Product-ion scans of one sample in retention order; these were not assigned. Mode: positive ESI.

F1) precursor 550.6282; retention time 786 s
     peak_mz       I(rel)
=========================
     116.070           11
     158.965           17
     198.023           13
     199.000           13
     212.048           12
     219.058           11
     281.000           11
     326.254           10
     385.175           10
     550.625          100

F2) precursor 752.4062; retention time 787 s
     peak_mz       I(rel)
=========================
     247.205           12
     310.887           11
     440.216           11
     709.382          100
     710.385           55
     710.455           11
     711.378           70
     712.381           41
     713.371           18
     714.004           15

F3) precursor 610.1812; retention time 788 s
     peak_mz       I(rel)
=========================
     167.056           33
     239.095           41
     282.053           29
     282.317           40
     285.008           23
     299.058           35
     355.067          100
     356.068           44
     357.065           43
     418.996           22

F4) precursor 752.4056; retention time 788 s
     peak_mz       I(rel)
=========================
     124.089           13
     229.144            7
     341.130            7
     371.214            8
     709.377          100
     710.382           66
     710.443            8
     711.381           68
     711.501            8
     712.381           28

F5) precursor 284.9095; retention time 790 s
     peak_mz       I(rel)
=========================
      95.083           62
     128.150           56
     187.098           52
     227.134           57
     228.244           58
     229.148           61
     240.233          100
     240.266           61
     257.136           63
     267.840           64

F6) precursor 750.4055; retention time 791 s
     peak_mz       I(rel)
=========================
     158.966            4
     216.924            6
     226.955            5
     709.378          100
     710.382           34
     710.454            3
     711.379           47
     711.483            4
     712.379           13
     713.399            3

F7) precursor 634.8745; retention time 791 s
     peak_mz       I(rel)
=========================
     158.963           15
     165.126           10
     226.952          100
     294.943           24
     345.192           10
     362.925           14
     363.927           14
     371.157           15
     409.130           10
     430.907           13

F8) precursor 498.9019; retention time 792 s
     peak_mz       I(rel)
=========================
      90.977           20
     125.097           11
     158.967          100
     199.090           12
     226.952           41
     252.877           12
     273.126           12
     315.205           11
     496.225           10
     496.841           11

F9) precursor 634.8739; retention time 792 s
     peak_mz       I(rel)
=========================
      90.978           31
     158.965           78
     186.085           15
     216.917           11
     224.020           15
     226.952          100
     226.993           12
     245.997           13
     294.939           15
     362.929           21

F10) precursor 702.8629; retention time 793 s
     peak_mz       I(rel)
=========================
      90.978           22
     158.963           24
     178.010           14
     216.923           22
     224.021           15
     226.952          100
     294.937           40
     362.927           33
     366.242           13
     648.213           13

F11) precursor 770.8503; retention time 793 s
     peak_mz       I(rel)
=========================
     158.965           20
     184.075           26
     226.950          100
     226.999           15
     294.938           20
     362.924           40
     408.949           15
     430.919           25
     498.898           20
     605.654           16

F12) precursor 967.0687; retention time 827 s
     peak_mz       I(rel)
=========================
     302.932           15
     446.881           25
     657.670           16
     734.586           23
     776.263           23
     777.670           16
     794.205           15
     836.977           15
     922.008          100
     957.785           21

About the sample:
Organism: Mus musculus
Mass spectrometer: maXis
Run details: material: duodenum tissue; genotype: specific pathogen free; extract: methanol-water (7:3); method: C18 reverse phase, ESI positive, maXis impact HD
Study: GF vs. SPF Mouse Duodenum
